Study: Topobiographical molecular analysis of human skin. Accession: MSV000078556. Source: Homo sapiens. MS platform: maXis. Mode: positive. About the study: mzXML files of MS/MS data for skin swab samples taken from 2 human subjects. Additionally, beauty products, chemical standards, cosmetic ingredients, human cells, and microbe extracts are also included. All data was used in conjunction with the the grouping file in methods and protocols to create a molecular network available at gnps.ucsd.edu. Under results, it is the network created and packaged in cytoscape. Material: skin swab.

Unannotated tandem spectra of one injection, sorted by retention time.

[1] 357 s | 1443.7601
| MZ | rel_int |
| ----- | ----- |
| 1203.516 | 41 |
| 1204.542 | 38 |
| 1263.545 | 48 |
| 1323.565 | 40 |
| 1324.585 | 56 |
| 1325.567 | 37 |
| 1383.584 | 100 |
| 1384.573 | 85 |
| 1385.574 | 60 |
| 1440.664 | 51 |

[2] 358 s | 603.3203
| MZ | rel_int |
| ----- | ----- |
| 133.066 | 10 |
| 261.109 | 48 |
| 262.119 | 12 |
| 337.116 | 10 |
| 340.297 | 8 |
| 365.136 | 100 |
| 366.139 | 18 |
| 401.234 | 9 |
| 423.166 | 8 |
| 601.372 | 10 |

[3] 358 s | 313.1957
| MZ | rel_int |
| ----- | ----- |
| 105.033 | 36 |
| 121.066 | 6 |
| 139.073 | 6 |
| 149.059 | 100 |
| 150.065 | 12 |
| 193.154 | 8 |
| 201.028 | 7 |
| 247.218 | 6 |
| 257.197 | 6 |
| 294.083 | 6 |

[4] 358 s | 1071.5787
| MZ | rel_int |
| ----- | ----- |
| 117.070 | 79 |
| 191.087 | 84 |
| 209.133 | 64 |
| 347.236 | 63 |
| 711.334 | 100 |
| 771.365 | 80 |
| 891.401 | 74 |
| 892.404 | 63 |
| 951.417 | 80 |
| 1067.520 | 65 |

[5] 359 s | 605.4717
| MZ | rel_int |
| ----- | ----- |
| 121.064 | 21 |
| 233.193 | 13 |
| 261.109 | 41 |
| 277.212 | 19 |
| 337.100 | 29 |
| 365.134 | 100 |
| 366.142 | 56 |
| 367.144 | 15 |
| 597.388 | 14 |
| 603.392 | 20 |

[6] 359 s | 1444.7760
| MZ | rel_int |
| ----- | ----- |
| 361.209 | 45 |
| 1024.451 | 44 |
| 1203.527 | 49 |
| 1204.532 | 64 |
| 1263.542 | 43 |
| 1264.544 | 66 |
| 1323.557 | 73 |
| 1324.569 | 70 |
| 1383.584 | 100 |
| 1384.571 | 52 |

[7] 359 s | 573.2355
| MZ | rel_int |
| ----- | ----- |
| 121.064 | 10 |
| 133.084 | 13 |
| 177.112 | 15 |
| 233.075 | 11 |
| 261.109 | 42 |
| 262.118 | 11 |
| 337.104 | 100 |
| 338.110 | 23 |
| 365.136 | 37 |
| 541.312 | 12 |

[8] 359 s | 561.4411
| MZ | rel_int |
| ----- | ----- |
| 121.066 | 51 |
| 133.086 | 81 |
| 147.078 | 43 |
| 275.125 | 47 |
| 451.225 | 46 |
| 496.808 | 94 |
| 552.866 | 100 |
| 553.367 | 86 |
| 555.343 | 40 |
| 555.840 | 44 |

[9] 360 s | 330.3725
| MZ | rel_int |
| ----- | ----- |
| 105.033 | 40 |
| 149.059 | 100 |
| 150.062 | 13 |
| 163.144 | 5 |
| 181.120 | 5 |
| 228.137 | 5 |
| 244.082 | 5 |
| 283.140 | 5 |
| 312.325 | 42 |
| 313.329 | 13 |

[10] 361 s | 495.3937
| MZ | rel_int |
| ----- | ----- |
| 121.066 | 20 |
| 133.087 | 32 |
| 261.109 | 29 |
| 430.763 | 41 |
| 433.236 | 20 |
| 451.217 | 27 |
| 479.328 | 19 |
| 486.825 | 100 |
| 487.330 | 55 |
| 489.312 | 54 |

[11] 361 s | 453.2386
| MZ | rel_int |
| ----- | ----- |
| 103.054 | 49 |
| 121.062 | 100 |
| 133.086 | 44 |
| 144.081 | 55 |
| 155.097 | 64 |
| 165.090 | 54 |
| 278.216 | 45 |
| 295.071 | 57 |
| 386.734 | 55 |
| 389.223 | 61 |

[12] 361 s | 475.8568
| MZ | rel_int |
| ----- | ----- |
| 121.064 | 19 |
| 177.131 | 18 |
| 233.191 | 20 |
| 464.812 | 44 |
| 465.314 | 34 |
| 467.288 | 100 |
| 467.793 | 35 |
| 473.324 | 37 |
| 473.827 | 43 |
| 474.338 | 33 |

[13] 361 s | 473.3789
| MZ | rel_int |
| ----- | ----- |
| 233.191 | 30 |
| 408.747 | 28 |
| 409.251 | 31 |
| 411.234 | 23 |
| 464.808 | 100 |
| 465.315 | 48 |
| 465.817 | 28 |
| 467.295 | 57 |
| 467.794 | 32 |
| 470.384 | 27 |

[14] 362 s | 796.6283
| MZ | rel_int |
| ----- | ----- |
| 121.065 | 48 |
| 133.084 | 61 |
| 177.112 | 30 |
| 233.191 | 92 |
| 277.213 | 66 |
| 279.154 | 28 |
| 309.189 | 28 |
| 367.227 | 33 |
| 779.515 | 100 |
| 780.522 | 30 |

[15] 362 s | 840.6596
| MZ | rel_int |
| ----- | ----- |
| 121.064 | 24 |
| 147.077 | 34 |
| 148.084 | 23 |
| 149.087 | 30 |
| 177.126 | 29 |
| 233.188 | 100 |
| 365.222 | 24 |
| 485.291 | 27 |
| 539.720 | 23 |
| 582.009 | 25 |

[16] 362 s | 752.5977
| MZ | rel_int |
| ----- | ----- |
| 133.083 | 22 |
| 149.100 | 20 |
| 233.189 | 43 |
| 234.186 | 21 |
| 331.178 | 19 |
| 365.136 | 25 |
| 514.749 | 24 |
| 574.265 | 19 |
| 735.486 | 100 |
| 736.499 | 44 |

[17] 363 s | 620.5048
| MZ | rel_int |
| ----- | ----- |
| 105.042 | 21 |
| 119.081 | 20 |
| 121.064 | 35 |
| 209.121 | 21 |
| 210.135 | 20 |
| 410.079 | 21 |
| 440.384 | 22 |
| 442.285 | 23 |
| 449.225 | 22 |
| 603.410 | 100 |

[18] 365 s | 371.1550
| MZ | rel_int |
| ----- | ----- |
| 105.033 | 100 |
| 106.037 | 5 |
| 163.076 | 94 |
| 164.079 | 21 |
| 196.966 | 6 |
| 236.999 | 6 |
| 265.009 | 5 |
| 309.098 | 6 |
| 310.099 | 12 |
| 369.116 | 8 |

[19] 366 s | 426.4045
| MZ | rel_int |
| ----- | ----- |
| 85.029 | 75 |
| 133.101 | 60 |
| 192.141 | 57 |
| 215.094 | 65 |
| 241.135 | 60 |
| 367.280 | 92 |
| 368.294 | 100 |
| 383.255 | 60 |
| 388.281 | 57 |
| 399.104 | 70 |

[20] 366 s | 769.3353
| MZ | rel_int |
| ----- | ----- |
| 105.034 | 13 |
| 197.008 | 8 |
| 206.993 | 7 |
| 319.039 | 6 |
| 400.119 | 7 |
| 427.106 | 100 |
| 428.111 | 40 |
| 429.099 | 8 |
| 445.114 | 21 |
| 446.117 | 11 |

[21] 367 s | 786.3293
| MZ | rel_int |
| ----- | ----- |
| 105.035 | 16 |
| 163.074 | 21 |
| 179.002 | 15 |
| 340.067 | 13 |
| 381.097 | 10 |
| 444.097 | 100 |
| 445.094 | 24 |
| 446.110 | 11 |
| 462.107 | 69 |
| 463.109 | 17 |

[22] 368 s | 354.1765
| MZ | rel_int |
| ----- | ----- |
| 105.033 | 100 |
| 123.080 | 17 |
| 163.074 | 86 |
| 173.114 | 16 |
| 199.048 | 23 |
| 201.036 | 15 |
| 263.091 | 15 |
| 285.067 | 19 |
| 293.123 | 46 |
| 305.077 | 21 |

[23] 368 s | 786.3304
| MZ | rel_int |
| ----- | ----- |
| 105.032 | 18 |
| 160.992 | 10 |
| 163.076 | 13 |
| 197.011 | 22 |
| 340.075 | 11 |
| 443.076 | 9 |
| 444.093 | 100 |
| 445.105 | 26 |
| 462.106 | 80 |
| 463.112 | 33 |

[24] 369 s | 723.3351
| MZ | rel_int |
| ----- | ----- |
| 381.110 | 100 |
| 382.112 | 30 |
| 383.110 | 14 |
| 384.109 | 4 |

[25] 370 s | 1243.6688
| MZ | rel_int |
| ----- | ----- |
| 501.298 | 32 |
| 823.396 | 33 |
| 883.407 | 36 |
| 1003.446 | 38 |
| 1004.455 | 46 |
| 1064.477 | 34 |
| 1123.471 | 49 |
| 1124.500 | 100 |
| 1183.521 | 44 |
| 1184.504 | 52 |

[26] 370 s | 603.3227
| MZ | rel_int |
| ----- | ----- |
| 157.100 | 4 |
| 261.110 | 17 |
| 262.119 | 6 |
| 290.202 | 4 |
| 337.108 | 4 |
| 365.136 | 100 |
| 366.140 | 19 |
| 367.139 | 6 |
| 377.153 | 4 |
| 414.321 | 4 |

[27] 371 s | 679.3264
| MZ | rel_int |
| ----- | ----- |
| 319.188 | 4 |
| 337.107 | 46 |
| 337.206 | 3 |
| 338.110 | 16 |
| 365.136 | 100 |
| 366.140 | 25 |

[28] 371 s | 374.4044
| MZ | rel_int |
| ----- | ----- |
| 105.031 | 40 |
| 196.975 | 42 |
| 233.195 | 46 |
| 288.150 | 42 |
| 288.228 | 42 |
| 308.323 | 58 |
| 318.920 | 42 |
| 338.340 | 70 |
| 339.336 | 47 |
| 356.356 | 100 |

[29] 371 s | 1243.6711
| MZ | rel_int |
| ----- | ----- |
| 441.285 | 67 |
| 561.323 | 61 |
| 763.359 | 68 |
| 883.415 | 63 |
| 943.440 | 75 |
| 1003.448 | 90 |
| 1063.468 | 78 |
| 1183.506 | 100 |
| 1184.499 | 76 |
| 1185.525 | 61 |

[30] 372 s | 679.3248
| MZ | rel_int |
| ----- | ----- |
| 337.105 | 39 |
| 338.109 | 12 |
| 365.136 | 100 |
| 366.138 | 23 |
| 367.144 | 4 |
